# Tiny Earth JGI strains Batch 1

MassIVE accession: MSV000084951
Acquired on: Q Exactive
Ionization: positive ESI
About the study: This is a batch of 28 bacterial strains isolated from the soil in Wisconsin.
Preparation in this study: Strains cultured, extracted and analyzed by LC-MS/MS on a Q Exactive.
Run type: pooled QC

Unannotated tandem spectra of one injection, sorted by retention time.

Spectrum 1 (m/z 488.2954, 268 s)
70.0670[100]
71.0704[5]
72.0827[10]
84.0464[5]
84.0828[27]
86.0984[21]
110.0735[22]
116.0729[5]
120.0831[6]
129.1046[24]
136.0781[11]
147.0790[8]
169.1365[5]
183.1524[9]
197.1319[5]
211.1478[6]
217.1220[5]
217.1375[4]
229.1585[37]
244.1333[25]
244.1695[12]
245.1174[5]

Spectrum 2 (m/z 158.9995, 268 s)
56.9663[4]
70.0668[70]
72.0824[51]
84.0825[12]
86.0981[77]
87.1015[4]
98.0618[7]
98.9771[100]
101.0101[7]
110.0731[4]
116.0724[24]
116.9878[12]
120.0826[7]
121.0667[4]
124.1140[6]
129.1042[10]
130.0670[6]
132.9602[5]
136.0637[31]
136.0775[13]
141.1405[5]
158.9987[5]

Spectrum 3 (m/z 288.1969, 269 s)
56.0512[6]
70.0670[100]
72.0826[21]
84.0464[7]
84.0828[29]
86.0984[85]
98.9774[7]
110.0735[26]
116.0728[28]
120.0830[20]
129.1046[29]
136.0642[70]
136.0780[49]
147.0789[7]
147.1153[9]
171.1158[7]
185.1680[8]
215.1425[6]
229.1584[27]
244.1332[20]
244.1694[21]
261.1276[12]

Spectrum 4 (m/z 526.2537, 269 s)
70.0670[100]
71.0704[4]
72.0827[8]
84.0828[18]
86.0984[15]
110.0735[19]
120.0831[6]
129.1046[19]
136.0781[12]
147.0790[8]
147.1154[4]
169.1366[4]
183.1525[8]
197.1319[5]
211.1479[5]
217.1220[5]
217.1373[5]
229.1586[32]
244.1333[23]
244.1696[13]
245.1174[4]

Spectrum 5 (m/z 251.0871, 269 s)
70.0668[100]
72.0824[22]
84.0461[8]
84.0825[28]
86.0981[84]
104.0547[6]
110.0731[23]
116.0725[32]
120.0826[18]
125.0729[10]
129.1042[27]
136.0638[68]
136.0774[44]
147.0784[6]
147.1148[9]
171.1152[8]
181.0997[67]
182.1032[6]
185.1674[8]
229.1577[23]
244.1324[15]
244.1686[21]

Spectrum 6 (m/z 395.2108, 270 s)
56.0511[7]
61.0124[4]
70.0669[100]
71.0702[4]
72.0825[9]
84.0463[7]
84.0826[32]
86.0983[16]
110.0733[35]
120.0829[8]
129.1044[22]
130.0884[5]
136.0779[32]
147.0788[7]
147.1151[7]
229.1582[16]
244.1329[15]
244.1691[9]

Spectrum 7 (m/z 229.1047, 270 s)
70.0667[72]
72.0823[38]
84.0824[6]
86.0981[11]
98.0618[11]
100.0774[7]
116.0724[9]
120.0826[4]
124.1139[15]
129.1041[5]
136.0637[19]
136.0775[9]
141.1405[10]
154.0757[6]
169.1358[29]
181.0996[18]
197.1311[100]
198.1346[14]

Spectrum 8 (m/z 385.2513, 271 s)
56.0511[7]
70.0669[100]
71.0702[4]
72.0825[10]
84.0463[7]
84.0826[30]
86.0983[20]
98.9773[4]
104.0549[4]
110.0733[29]
116.0727[5]
120.0829[7]
129.1044[23]
130.0884[5]
136.0779[34]
147.0788[8]
147.1151[6]
183.1522[4]
229.1582[18]
244.1328[16]
244.1690[9]

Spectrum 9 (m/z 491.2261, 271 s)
70.0670[100]
71.0703[4]
72.0826[9]
84.0463[6]
84.0827[25]
86.0984[21]
101.0730[4]
110.0734[19]
116.0728[5]
120.0830[6]
129.1045[22]
136.0780[11]
147.0789[11]
169.1364[5]
183.1523[10]
197.1318[6]
211.1476[7]
217.1219[4]
229.1584[28]
244.1331[31]
244.1692[7]
245.1171[4]

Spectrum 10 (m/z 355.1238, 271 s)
56.0511[7]
61.0123[5]
70.0668[100]
72.0825[15]
84.0462[8]
84.0826[32]
86.0982[20]
98.9772[11]
104.0548[5]
110.0732[34]
116.0726[6]
120.0828[8]
129.1043[23]
130.0883[5]
136.0640[9]
136.0777[28]
147.0786[7]
147.1150[7]
229.1579[18]
244.1326[15]
244.1689[11]
295.1003[6]

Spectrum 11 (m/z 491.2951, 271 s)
70.0671[100]
72.0828[8]
84.0465[7]
84.0829[23]
86.0985[20]
104.0551[5]
110.0736[18]
116.0730[5]
120.0832[5]
129.1048[23]
136.0782[12]
147.0791[12]
169.1367[5]
183.1526[11]
197.1321[7]
211.1481[7]
217.1223[5]
229.1588[32]
244.1336[43]
244.1698[7]
245.1361[5]
442.3103[6]

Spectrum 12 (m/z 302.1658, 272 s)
56.0511[6]
61.0123[5]
70.0668[100]
72.0825[19]
84.0462[8]
84.0826[27]
86.0982[30]
98.9772[9]
104.0548[5]
110.0732[22]
116.0726[20]
120.0828[16]
129.1043[23]
136.0639[65]
136.0775[39]
147.0786[6]
147.1150[7]
215.1422[5]
229.1579[19]
244.1326[15]
244.1688[11]
295.1003[8]

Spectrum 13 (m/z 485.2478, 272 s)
70.0670[100]
71.0703[4]
72.0826[9]
84.0463[7]
84.0827[23]
86.0984[21]
101.0730[5]
104.0549[5]
110.0734[19]
116.0728[4]
120.0830[5]
129.1046[21]
136.0780[11]
147.0789[11]
169.1364[5]
183.1524[10]
197.1319[7]
211.1477[6]
217.1219[4]
229.1584[29]
244.1331[32]
244.1692[6]

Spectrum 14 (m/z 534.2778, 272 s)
70.0670[100]
71.0703[4]
72.0826[7]
84.0464[4]
84.0828[18]
86.0984[16]
110.0735[16]
116.0728[4]
120.0831[5]
129.1046[18]
136.0781[14]
147.0789[16]
169.1365[7]
183.1524[11]
197.1319[9]
211.1477[7]
217.1219[4]
229.1585[27]
244.1332[47]
244.1693[9]
245.1172[5]
245.1359[5]

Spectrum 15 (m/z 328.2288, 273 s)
56.0511[6]
61.0123[5]
70.0668[100]
72.0825[19]
84.0462[8]
84.0825[28]
86.0982[29]
98.9772[10]
104.0547[6]
110.0732[24]
116.0726[11]
120.0828[12]
129.1043[24]
136.0639[60]
136.0775[34]
147.0786[8]
147.1149[6]
215.1421[6]
229.1579[21]
244.1326[20]
244.1688[9]
295.1003[6]

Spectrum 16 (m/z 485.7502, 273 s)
70.0669[100]
71.0703[5]
72.0826[9]
84.0463[7]
84.0827[22]
86.0983[20]
101.0730[5]
104.0549[5]
110.0734[20]
120.0830[5]
129.1045[19]
136.0780[11]
147.0788[12]
169.1364[6]
183.1523[10]
197.1317[8]
211.1476[6]
217.1218[5]
229.1583[29]
244.1330[40]
244.1690[5]
245.1356[4]

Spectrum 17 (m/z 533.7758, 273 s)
70.0670[100]
71.0703[4]
72.0826[8]
84.0463[4]
84.0827[17]
86.0984[16]
110.0735[16]
120.0830[5]
129.1046[18]
136.0780[15]
147.0789[16]
169.1364[8]
183.1524[11]
197.1318[10]
211.1477[6]
217.1220[4]
229.1584[25]
244.1331[51]
244.1690[7]
245.1172[5]
245.1360[6]

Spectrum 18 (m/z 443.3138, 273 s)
70.0669[100]
71.0702[4]
72.0825[9]
84.0463[9]
84.0826[23]
86.0983[20]
91.0561[5]
101.0729[6]
110.0733[14]
119.0513[5]
120.0829[7]
129.1044[20]
130.0520[5]
136.0779[43]
147.0464[4]
147.0787[13]
183.1521[7]
197.1316[5]
211.1474[4]
215.1423[5]
229.1581[20]
244.1328[34]

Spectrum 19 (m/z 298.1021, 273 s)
56.0511[6]
61.0123[5]
70.0668[100]
71.0702[4]
72.0825[19]
84.0462[8]
84.0826[25]
86.0982[28]
98.9772[5]
104.0548[5]
110.0732[21]
116.0726[23]
120.0828[17]
129.1043[20]
136.0640[60]
136.0776[32]
147.0786[6]
147.1150[5]
215.1422[5]
229.1580[17]
244.1327[14]
244.1689[9]

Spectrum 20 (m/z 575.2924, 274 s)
70.0670[100]
72.0827[8]
84.0828[20]
86.0984[12]
110.0735[23]
120.0831[6]
129.1046[20]
136.0781[17]
147.0790[21]
169.1365[11]
183.1524[5]
197.1319[14]
217.1219[7]
227.1067[6]
229.1585[14]
233.1323[6]
244.1332[78]
245.1171[5]
245.1360[8]
261.1277[5]
314.1761[6]
407.1990[5]

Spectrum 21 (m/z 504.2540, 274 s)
70.0670[100]
71.0703[4]
72.0826[10]
84.0463[5]
84.0827[28]
86.0984[21]
104.0549[4]
110.0734[17]
116.0728[5]
120.0830[5]
129.1046[22]
136.0780[14]
147.0789[13]
169.1364[7]
183.1523[10]
197.1318[9]
211.1476[6]
229.1584[30]
244.1331[44]
244.1691[6]
245.1171[5]
245.1359[5]

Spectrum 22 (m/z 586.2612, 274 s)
70.0670[100]
72.0827[8]
84.0464[5]
84.0828[21]
86.0984[13]
110.0735[24]
116.0729[5]
120.0831[6]
129.1046[22]
136.0781[20]
147.0790[18]
169.1365[10]
183.1524[5]
197.1319[11]
217.1220[6]
227.1068[5]
229.1585[12]
233.1324[5]
244.1333[64]
245.1172[6]
245.1361[7]
314.1759[5]

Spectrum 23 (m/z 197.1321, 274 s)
70.0670[49]
72.0827[20]
84.0828[7]
86.0985[17]
98.9775[20]
116.0729[30]
116.9882[5]
120.0831[9]
121.0671[8]
124.1144[4]
125.0733[6]
129.1047[8]
130.0675[5]
136.0642[41]
136.0781[15]
169.1366[13]
181.1003[100]
182.1038[9]
197.1320[67]

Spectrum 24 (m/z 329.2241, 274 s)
56.0511[5]
61.0123[6]
70.0668[100]
72.0825[16]
84.0462[9]
84.0825[26]
86.0982[28]
101.0728[4]
104.0547[6]
110.0732[21]
116.0725[13]
120.0828[11]
129.1043[22]
136.0639[78]
136.0775[32]
147.0786[8]
147.1149[4]
159.0940[5]
215.1421[6]
229.1579[23]
244.1326[21]
244.1687[8]

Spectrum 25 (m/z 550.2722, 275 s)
70.0670[100]
72.0826[7]
84.0463[6]
84.0827[17]
86.0984[12]
101.0730[5]
104.0549[4]
110.0734[19]
120.0830[6]
129.1046[17]
136.0780[15]
147.0789[12]
169.1364[8]
183.1523[5]
197.1318[8]
217.1219[5]
227.1065[5]
229.1584[22]
233.1322[4]
244.1331[49]
244.1691[8]
245.1355[5]

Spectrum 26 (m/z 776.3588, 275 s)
70.0671[100]
72.0828[7]
84.0829[19]
86.0985[14]
110.0736[17]
120.0833[6]
129.1048[22]
136.0783[19]
147.0792[6]
181.1006[5]
183.1526[8]
197.1321[6]
203.1064[15]
217.1223[6]
217.1376[7]
226.1227[6]
227.1070[5]
229.1588[6]
244.1335[23]
244.1698[10]
411.1946[7]
428.2217[7]

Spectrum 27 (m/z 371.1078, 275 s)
56.0511[6]
70.0669[100]
71.0702[5]
72.0825[10]
84.0462[8]
84.0826[27]
86.0983[21]
101.0729[5]
104.0548[5]
110.0733[26]
116.0726[6]
120.0828[8]
129.1044[21]
136.0778[32]
147.0787[8]
147.1151[5]
183.1521[5]
215.1423[6]
229.1581[22]
244.1327[23]
244.1689[7]

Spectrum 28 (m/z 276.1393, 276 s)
56.0511[5]
61.0123[5]
70.0669[100]
72.0825[17]
84.0462[9]
84.0826[23]
86.0983[32]
104.0548[5]
110.0733[16]
116.0727[35]
120.0829[19]
129.1044[20]
136.0640[95]
136.0776[33]
137.0672[5]
147.0787[5]
181.1000[5]
215.1422[6]
229.1580[20]
244.1327[13]
244.1689[7]
261.1271[6]

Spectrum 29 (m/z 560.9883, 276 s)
70.0670[100]
71.0704[4]
72.0827[7]
84.0464[4]
84.0828[17]
86.0984[12]
110.0735[19]
120.0831[6]
129.1046[17]
136.0781[16]
147.0790[12]
169.1365[6]
183.1525[5]
197.1319[7]
217.1220[6]
229.1585[24]
233.1324[4]
244.1333[44]
244.1693[8]
245.1173[6]
245.1357[5]
314.1761[5]

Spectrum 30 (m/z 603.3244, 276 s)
70.0670[100]
72.0827[7]
84.0828[17]
86.0985[12]
110.0735[21]
120.0831[7]
129.1047[18]
136.0781[19]
147.0790[17]
169.1366[9]
183.1525[6]
197.1320[10]
203.1062[5]
217.1221[8]
227.1068[5]
229.1586[15]
233.1324[5]
244.1334[64]
245.1173[7]
245.1360[7]
314.1761[8]
603.3237[10]

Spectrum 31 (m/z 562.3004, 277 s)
70.0670[100]
71.0703[4]
72.0826[7]
84.0464[5]
84.0828[17]
86.0984[12]
110.0735[19]
120.0831[6]
129.1046[17]
136.0781[17]
147.0789[11]
169.1365[6]
183.1524[5]
197.1319[6]
217.1220[6]
229.1585[25]
233.1323[4]
244.1332[41]
244.1692[6]
245.1172[6]
245.1357[5]
314.1760[5]

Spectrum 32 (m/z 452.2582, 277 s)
70.0669[100]
71.0703[4]
72.0826[8]
84.0463[9]
84.0827[21]
86.0983[18]
101.0730[6]
104.0549[5]
110.0734[15]
120.0830[5]
129.1045[17]
136.0780[26]
147.0788[8]
183.1523[5]
229.1583[25]
244.1330[22]

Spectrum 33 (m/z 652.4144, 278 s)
70.0671[100]
72.0827[7]
84.0464[4]
84.0828[10]
86.0985[9]
110.0736[14]
120.0832[5]
129.1047[12]
130.0523[4]
136.0782[21]
147.0791[19]
169.1366[10]
197.1320[10]
203.1062[6]
217.1221[8]
227.1067[6]
233.1325[7]
244.1334[64]
245.1361[7]
261.1278[5]
314.1763[8]
603.3240[5]

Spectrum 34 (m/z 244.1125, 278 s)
70.0668[66]
72.0824[12]
84.0462[7]
84.0825[15]
86.0982[27]
104.0547[4]
110.0732[9]
116.0725[30]
120.0827[12]
125.0729[12]
129.1043[14]
136.0638[100]
136.0773[22]
137.0671[5]
147.0785[4]
153.1044[6]
181.0997[79]
182.1033[8]
215.1420[8]
229.1037[8]
229.1578[21]

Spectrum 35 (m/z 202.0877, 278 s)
70.0668[45]
72.0824[15]
84.0825[7]
86.0981[18]
98.9771[13]
116.0725[20]
120.0826[6]
121.0667[5]
125.0728[9]
129.1042[7]
130.0670[4]
136.0637[60]
136.0772[10]
169.1359[6]
181.0996[100]
182.1031[11]
197.1311[26]

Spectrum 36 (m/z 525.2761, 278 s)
70.0670[100]
71.0704[5]
72.0827[8]
84.0464[5]
84.0828[17]
86.0984[15]
104.0550[4]
110.0735[16]
120.0831[5]
129.1046[16]
136.0781[15]
147.0790[7]
169.1365[5]
183.1525[7]
197.1319[5]
217.1220[5]
229.1585[35]
244.1333[28]
244.1693[6]
245.1174[4]

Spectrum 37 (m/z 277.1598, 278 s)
61.0123[4]
70.0668[57]
72.0825[10]
84.0462[5]
84.0826[14]
86.0982[20]
110.0732[9]
116.0726[19]
120.0828[12]
129.1043[13]
136.0639[100]
136.0773[20]
137.0671[6]
215.1422[7]
229.1579[18]
244.1326[9]
244.1688[5]
261.1270[4]

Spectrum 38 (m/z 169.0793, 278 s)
70.0668[37]
72.0824[14]
84.0825[6]
86.0982[21]
98.9771[60]
101.0102[5]
116.0725[22]
116.9878[10]
120.0827[6]
121.0667[12]
125.0729[7]
129.1042[6]
130.0671[5]
136.0638[100]
137.0671[5]

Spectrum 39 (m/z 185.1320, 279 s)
70.0668[28]
72.0824[9]
84.0825[5]
86.0982[16]
98.9772[29]
116.0725[17]
116.9878[5]
120.0827[5]
125.0729[6]
129.1042[5]
136.0638[64]
181.0997[100]
182.1032[10]

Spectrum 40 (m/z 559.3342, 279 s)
70.0670[100]
71.0704[4]
72.0827[7]
84.0464[5]
84.0828[16]
86.0984[13]
101.0731[4]
110.0735[18]
120.0831[6]
129.1046[15]
136.0781[14]
147.0790[8]
183.1525[5]
217.1220[6]
229.1586[23]
233.1324[4]
244.1333[28]
244.1694[6]
245.1173[6]
314.1761[5]

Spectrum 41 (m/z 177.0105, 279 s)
70.0668[35]
72.0824[11]
84.0825[6]
86.0981[18]
98.9771[55]
101.0101[5]
116.0725[19]
116.9878[9]
120.0827[7]
121.0667[5]
125.0729[8]
129.1042[6]
130.0671[4]
136.0637[100]
137.0670[5]
169.0785[4]

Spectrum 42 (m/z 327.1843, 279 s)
61.0123[6]
70.0669[55]
72.0825[8]
84.0463[4]
84.0826[14]
86.0983[18]
110.0733[11]
116.0727[6]
120.0829[5]
129.1044[11]
136.0640[100]
137.0672[6]
215.1423[6]
229.1581[15]
244.1328[8]

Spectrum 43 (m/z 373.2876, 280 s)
56.0512[5]
70.0670[100]
71.0703[4]
72.0826[10]
84.0464[7]
84.0827[24]
86.0984[24]
104.0549[4]
110.0734[20]
116.0728[6]
120.0830[7]
129.1045[19]
136.0780[23]
147.0789[5]
183.1523[4]
215.1426[9]
229.1584[22]
244.1331[13]
244.1692[5]

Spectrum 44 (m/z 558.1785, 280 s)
70.0670[100]
71.0703[4]
72.0826[7]
84.0464[5]
84.0828[17]
86.0984[12]
104.0550[4]
110.0735[18]
120.0831[6]
129.1046[15]
136.0781[15]
147.0790[7]
183.1524[5]
217.1220[6]
229.1585[24]
244.1332[24]
244.1694[6]
245.1173[5]
247.1151[5]
314.1759[4]

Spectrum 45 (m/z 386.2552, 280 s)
56.0512[4]
70.0669[100]
71.0703[4]
72.0826[9]
84.0463[7]
84.0827[25]
86.0983[21]
101.0730[4]
104.0549[5]
110.0734[20]
116.0728[5]
120.0830[7]
129.1045[19]
136.0780[23]
147.0788[7]
215.1425[8]
229.1583[26]
244.1330[14]
244.1691[4]

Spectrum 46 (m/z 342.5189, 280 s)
61.0123[6]
70.0668[44]
72.0825[6]
84.0826[11]
86.0982[12]
110.0732[9]
129.1044[8]
136.0639[100]
137.0672[6]
215.1422[5]
229.1580[13]
244.1326[7]

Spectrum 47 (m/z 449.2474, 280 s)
70.0670[100]
71.0703[5]
72.0826[8]
84.0463[7]
84.0827[18]
86.0984[18]
101.0730[5]
110.0734[13]
120.0830[5]
129.1045[14]
136.0780[24]
147.0789[7]
183.1523[4]
215.1425[7]
229.1584[24]
244.1330[17]

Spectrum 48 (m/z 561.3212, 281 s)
70.0670[100]
72.0826[7]
84.0464[4]
84.0828[17]
86.0984[13]
110.0735[18]
120.0831[6]
129.1046[15]
136.0781[17]
147.0790[7]
183.1524[5]
203.1061[4]
217.1221[6]
229.1585[27]
233.1323[4]
244.1333[22]
244.1694[5]
245.1174[5]
247.1151[9]

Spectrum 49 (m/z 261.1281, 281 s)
70.0668[26]
72.0824[4]
84.0825[6]
86.0982[10]
116.0725[7]
120.0827[5]
125.0729[5]
129.1043[5]
136.0638[100]
137.0670[6]
181.0997[23]
229.1578[8]

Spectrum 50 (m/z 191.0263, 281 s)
70.0667[17]
72.0824[5]
86.0981[9]
98.9771[17]
116.0724[5]
136.0636[100]
137.0670[6]
181.0995[52]
182.1030[5]

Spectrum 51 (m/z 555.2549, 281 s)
70.0670[100]
71.0704[4]
72.0827[6]
84.0464[4]
84.0828[15]
86.0984[11]
110.0735[18]
120.0831[5]
129.1046[14]
136.0781[14]
147.0790[5]
217.1220[4]
229.1585[19]
244.1333[15]
247.1151[11]

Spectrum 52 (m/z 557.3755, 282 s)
70.0670[100]
71.0703[4]
72.0826[6]
84.0464[5]
84.0828[16]
86.0984[12]
110.0735[20]
120.0831[5]
129.1046[15]
136.0781[15]
147.0789[5]
183.1524[4]
217.1220[5]
229.1585[24]
233.1323[4]
244.1332[20]
244.1694[5]
245.1173[5]
247.1151[18]

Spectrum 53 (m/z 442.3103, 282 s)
70.0670[100]
71.0703[4]
72.0826[9]
84.0463[7]
84.0827[20]
86.0984[19]
101.0730[4]
104.0549[4]
110.0734[15]
120.0830[6]
129.1045[16]
136.0780[21]
147.0788[7]
183.1523[4]
215.1425[9]
229.1584[27]
244.1330[18]
247.1149[9]

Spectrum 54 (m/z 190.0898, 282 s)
70.0668[16]
72.0824[5]
86.0981[9]
98.9771[18]
116.0725[5]
136.0637[100]
137.0670[5]
169.0784[5]
181.0995[47]
182.1031[4]

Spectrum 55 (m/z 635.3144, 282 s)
70.0670[100]
71.0704[4]
72.0826[4]
84.0464[5]
84.0828[19]
86.0984[11]
104.0550[5]
110.0735[26]
120.0831[7]
129.1046[15]
136.0781[16]
147.0789[5]
185.0953[4]
203.1061[4]
217.1220[6]
229.1585[10]
233.1324[6]
244.1332[19]
245.1172[5]
247.1151[22]
261.1277[4]
419.2106[4]

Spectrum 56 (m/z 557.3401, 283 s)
70.0671[100]
72.0828[6]
84.0465[4]
84.0829[13]
86.0986[12]
110.0737[17]
120.0833[5]
129.1048[13]
136.0783[15]
147.0792[5]
183.1526[4]
203.1064[4]
217.1225[5]
229.1589[23]
233.1328[5]
244.1337[20]
244.1698[5]
245.1181[5]
247.1155[18]

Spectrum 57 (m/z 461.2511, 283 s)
70.0670[100]
71.0703[4]
72.0826[9]
84.0464[7]
84.0827[21]
86.0984[18]
101.0730[4]
104.0550[4]
110.0734[15]
120.0830[6]
129.1046[16]
136.0780[17]
147.0789[6]
183.1524[4]
229.1584[26]
244.1331[16]
247.1150[11]

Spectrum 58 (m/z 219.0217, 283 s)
70.0668[28]
72.0824[7]
84.0825[5]
86.0982[15]
98.9772[5]
116.0725[9]
120.0827[5]
125.0729[7]
129.1043[4]
136.0638[100]
137.0671[5]
181.0997[68]
182.1032[7]
197.1313[6]
215.1420[6]

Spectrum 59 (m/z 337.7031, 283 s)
61.0124[6]
70.0669[50]
72.0826[7]
84.0827[12]
86.0983[14]
110.0734[9]
120.0830[4]
129.1045[9]
136.0640[100]
137.0673[5]
215.1423[5]
229.1581[11]
244.1328[4]

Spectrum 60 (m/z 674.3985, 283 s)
70.0670[100]
71.0704[4]
84.0464[7]
84.0828[17]
86.0984[12]
110.0735[39]
129.1046[17]
136.0781[13]
147.0790[6]
150.0610[4]
203.1062[5]
233.1324[5]
244.1333[22]
247.1152[28]
391.2159[4]
419.2106[6]
